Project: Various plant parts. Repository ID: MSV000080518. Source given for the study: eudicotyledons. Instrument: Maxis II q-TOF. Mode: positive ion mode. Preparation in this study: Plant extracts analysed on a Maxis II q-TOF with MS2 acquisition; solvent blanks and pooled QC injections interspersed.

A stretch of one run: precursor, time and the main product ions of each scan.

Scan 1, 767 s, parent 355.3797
83.0842 5
95.0856 5
97.1012 5
111.1155 4
303.3058 10
321.3156 23
322.3207 6
338.3425 100
339.3458 28

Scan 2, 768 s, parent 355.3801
95.0849 4
97.1009 6
111.1174 4
135.1170 4
303.3052 10
321.3155 23
322.3183 5
338.3426 100
339.3462 29

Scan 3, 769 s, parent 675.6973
303.3052 4
321.3154 14
338.3431 100
339.3457 28

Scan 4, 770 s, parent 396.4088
303.3047 6
321.3153 17
338.3425 100
339.3461 15

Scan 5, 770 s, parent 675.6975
321.3159 10
338.3437 100
339.3461 20

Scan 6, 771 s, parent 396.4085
303.3056 6
321.3151 17
338.3423 100
339.3451 16

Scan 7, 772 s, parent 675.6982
321.3152 11
338.3428 100
339.3454 21

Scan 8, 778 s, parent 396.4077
303.3051 5
321.3127 10
337.2707 28
338.2801 8
338.3404 100
339.3453 13

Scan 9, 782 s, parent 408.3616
107.0476 12
113.1322 5
149.0599 34
167.0703 100
168.0760 11
223.1339 16
279.1962 7
335.2585 25
336.2618 7

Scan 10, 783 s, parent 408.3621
107.0476 15
113.1317 8
149.0589 37
167.0704 100
168.0739 10
223.1337 12
279.1977 8
335.2583 26
336.2627 7

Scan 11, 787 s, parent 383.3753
83.0203 4
85.0999 4
153.1288 6
159.1165 6
175.1281 6
185.1555 7
199.1673 7
199.1745 11
213.1901 7
227.2003 10
251.2333 6
254.2073 5
255.2297 6
265.2534 12
289.3007 6
307.3015 5
323.1600 5
325.3111 26
326.3287 4
347.9073 4
381.3255 100

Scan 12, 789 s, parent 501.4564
90.9783 8
120.0872 7
123.1152 10
125.1010 8
161.1338 12
163.1471 33
165.1698 14
175.1464 11
177.1639 37
188.1519 8
189.1950 8
191.1785 17
199.0544 8
217.1936 11
231.2101 18
231.8345 10
232.2234 9
271.2404 9
365.2710 8
407.3335 13
407.3625 39
408.3696 14
415.2079 8
425.3767 100
426.3775 12
440.3425 15
465.3693 13
499.3091 9

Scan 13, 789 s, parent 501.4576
88.0742 6
95.0843 11
107.1004 6
109.1039 10
145.1075 5
147.1184 10
151.1561 5
161.1346 12
167.0424 6
177.1637 30
191.1828 12
205.1984 5
217.1979 6
231.2092 12
247.2075 8
259.2432 9
271.2399 6
285.1801 5
285.2356 9
285.2573 8
407.3612 10
425.3764 100
426.3768 13
439.3521 11
440.3680 11
441.3766 10
443.3831 7
463.3462 5

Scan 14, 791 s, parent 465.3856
107.1005 20
109.1004 72
150.1376 21
161.1371 20
164.1507 30
177.1616 25
192.1763 20
198.1118 26
204.1860 20
217.1979 31
226.1065 39
255.2369 30
384.8341 21
403.3357 24
405.3229 35
407.3704 90
407.8527 20
408.4077 27
421.3064 20
428.4030 22
433.2963 20
446.4059 100
447.3856 41
463.3580 63

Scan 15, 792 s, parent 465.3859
109.1017 23
149.1285 8
161.1456 12
179.1483 13
180.1061 9
190.0849 21
191.1828 21
201.1849 8
205.1999 10
208.0966 54
211.1008 8
211.2019 8
217.1972 15
226.1087 100
235.2037 12
249.1711 8
373.3340 8
407.2961 11
407.3718 9
429.3683 10
429.4018 10
433.2987 14
445.1031 8
446.4128 29
447.4054 10
463.3215 11
463.3553 22
463.4095 11

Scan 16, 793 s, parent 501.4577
81.0666 11
109.0992 9
138.1355 10
149.1337 13
161.1351 11
163.1523 14
173.1455 14
177.1611 20
184.1112 9
187.1499 16
191.1769 29
213.1609 15
217.1972 16
221.1859 9
229.1934 15
231.2135 14
233.1879 14
301.2508 9
383.3305 12
407.3271 9
407.3821 13
425.3795 100
426.3806 18
438.8466 10
441.3755 10
467.3840 10
485.0004 9
499.3431 12

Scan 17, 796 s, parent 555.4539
190.1234 4
234.1136 5
236.1290 27
252.1227 6
254.1387 100
255.1438 15
366.2630 10

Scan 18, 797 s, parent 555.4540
236.1286 21
254.1391 100
255.1422 15
366.2643 10

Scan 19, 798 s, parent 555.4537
236.1283 22
254.1392 100
255.1428 18
366.2628 8

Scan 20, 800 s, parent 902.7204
261.2227 4
409.3673 100
410.3706 26
686.6082 8
704.6194 40
705.6205 19
722.6265 75
723.6324 35
724.6293 6
740.6382 25
741.6450 13
866.6638 4
884.6804 30
885.6815 20

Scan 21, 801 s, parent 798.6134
113.1323 29
149.0239 100
150.0270 9
167.0346 44
261.1490 12
279.1599 33
280.1626 6
391.2853 94
392.2878 27

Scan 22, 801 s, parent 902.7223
409.3674 100
410.3724 25
413.2647 5
686.6085 7
704.6202 42
705.6176 22
722.6283 76
723.6312 36
724.6388 7
740.6376 29
741.6430 12
848.6558 4
884.6805 35
885.6826 16
886.6784 5

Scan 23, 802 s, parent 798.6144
113.1322 21
149.0243 85
150.0268 7
167.0345 33
261.1492 10
279.1599 26
280.1632 4
391.2858 100
392.2880 22

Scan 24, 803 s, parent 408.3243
113.1311 8
135.1196 5
137.1322 5
149.0233 100
149.1316 4
150.0281 10
163.1470 5
167.0338 37
191.1793 17
205.1939 6
217.1991 7
219.2147 6
279.1582 6

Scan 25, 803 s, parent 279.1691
149.0230 100
150.0277 8
167.0345 11
233.1318 4

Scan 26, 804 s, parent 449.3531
81.0827 13
89.0564 9
106.9915 9
113.1413 14
123.0396 12
131.0854 10
148.1251 9
149.0216 12
151.0988 10
163.0734 16
195.1418 9
205.1558 10
210.1143 100
211.2047 12
228.1234 66
228.1607 17
250.2265 10
259.1279 13
265.2629 13
279.1519 9
297.2921 13
305.2732 9
308.8367 10
320.9206 19
431.3823 10
434.2199 9
434.4124 21
447.2990 10

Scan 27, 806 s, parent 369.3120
99.0436 18
127.0392 100
128.0418 8
145.0491 26
257.1731 4

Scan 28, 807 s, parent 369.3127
99.0440 19
127.0392 100
128.0423 11
145.0498 27

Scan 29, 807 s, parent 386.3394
99.0436 13
113.1321 5
127.0391 100
128.0423 9
145.0492 42
146.0543 4
239.1631 5
257.1754 12
369.2991 8

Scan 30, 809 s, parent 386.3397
99.0437 13
113.1319 4
127.0391 100
128.0420 7
145.0500 45
257.1745 17
369.2996 8

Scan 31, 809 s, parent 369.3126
99.0433 18
127.0391 100
128.0428 7
145.0498 24
257.1752 5

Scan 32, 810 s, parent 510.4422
210.1102 5
491.4105 4
508.5451 100

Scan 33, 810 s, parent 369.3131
99.0438 15
127.0388 100
128.0431 9
145.0503 22

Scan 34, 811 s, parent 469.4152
113.1316 9
136.1127 5
182.1185 7
210.1134 100
211.1163 14
228.1237 82
229.1256 9
322.2387 17
323.2411 4
340.2489 18
452.3738 20
453.3782 7

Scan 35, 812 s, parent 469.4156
113.1319 7
136.1125 4
182.1173 6
208.0968 11
210.1132 100
211.1170 12
228.1239 87
229.1271 9
322.2378 20
323.2423 4
340.2478 19
452.3740 17
453.3763 7

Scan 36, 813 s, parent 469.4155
113.1325 12
171.0649 6
182.1190 5
190.0857 5
191.1787 6
208.0973 25
210.1127 100
211.1177 15
226.1060 16
228.1236 97
229.1278 11
322.2366 16
338.2318 4
340.2503 24
452.3727 23
453.3731 6

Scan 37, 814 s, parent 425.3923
95.0843 19
105.0675 26
109.1004 28
135.1149 17
145.1005 30
147.1182 21
149.1332 26
161.1328 18
163.1475 27
171.1166 19
175.1496 20
177.1663 18
189.1626 44
191.1794 98
192.1848 24
201.1635 24
203.1801 38
205.1946 35
207.1723 21
217.1229 32
217.1958 81
233.1935 18
235.2081 23
249.1642 52
295.1700 100
296.1703 22
407.2928 51
407.3668 45

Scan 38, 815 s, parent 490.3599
417.2544 13
473.3181 100
474.3203 34
475.3211 7

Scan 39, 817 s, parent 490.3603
417.2565 13
473.3186 100
474.3204 31
475.3229 5
475.3972 4

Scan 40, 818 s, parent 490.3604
417.2560 14
473.3192 100
474.3185 36
475.3220 6
475.3982 6

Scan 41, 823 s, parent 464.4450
89.0603 18
133.0851 13
177.1100 7
195.1234 28
447.4041 100
448.4065 30
449.4143 5

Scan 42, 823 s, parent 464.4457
89.0590 14
133.0860 18
177.1136 7
195.1242 33
341.3405 4
447.4046 100
448.4046 32

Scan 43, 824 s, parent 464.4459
89.0591 17
133.0851 11
177.1124 7
195.1232 23
447.4044 100
448.4079 29
449.4067 4

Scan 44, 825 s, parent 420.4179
85.1010 4
89.0598 30
133.0861 25
151.0971 100
152.1012 5
341.3340 4
403.3774 87
404.3783 23

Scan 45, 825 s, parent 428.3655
95.0850 7
109.1014 7
123.1160 6
135.1151 5
137.1326 11
149.1316 11
151.0759 100
152.0782 17
163.1481 10
165.0924 5
177.1652 6
191.1071 44
191.1793 15
192.1078 4
201.1626 5
205.1940 11
219.1374 15
411.3235 20
412.3302 6

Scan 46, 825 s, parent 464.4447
89.0602 19
107.0717 5
133.0872 11
177.1152 7
195.1240 27
341.3461 5
447.4022 100
448.4019 26
449.4081 6

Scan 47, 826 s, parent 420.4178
89.0598 30
133.0860 21
151.0969 100
152.0999 7
360.3261 5
403.3777 84
404.3806 24

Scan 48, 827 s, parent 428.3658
109.0999 7
123.1175 6
137.1314 12
149.1317 8
151.0755 100
152.0772 10
163.1474 9
165.0909 7
191.1075 37
191.1790 16
192.1118 5
205.1960 13
219.1388 9
287.2014 5
411.3264 31
412.3272 7

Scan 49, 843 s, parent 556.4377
237.1127 100
237.1454 8
238.1156 16
255.1229 55
256.1276 9
367.2474 34
368.2503 11
479.3746 7

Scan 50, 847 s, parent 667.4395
333.1401 6
351.1550 21
393.1641 5
411.1771 100
412.1810 23

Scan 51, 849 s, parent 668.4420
333.1516 4
351.1543 15
393.1696 7
411.1787 100
412.1825 28
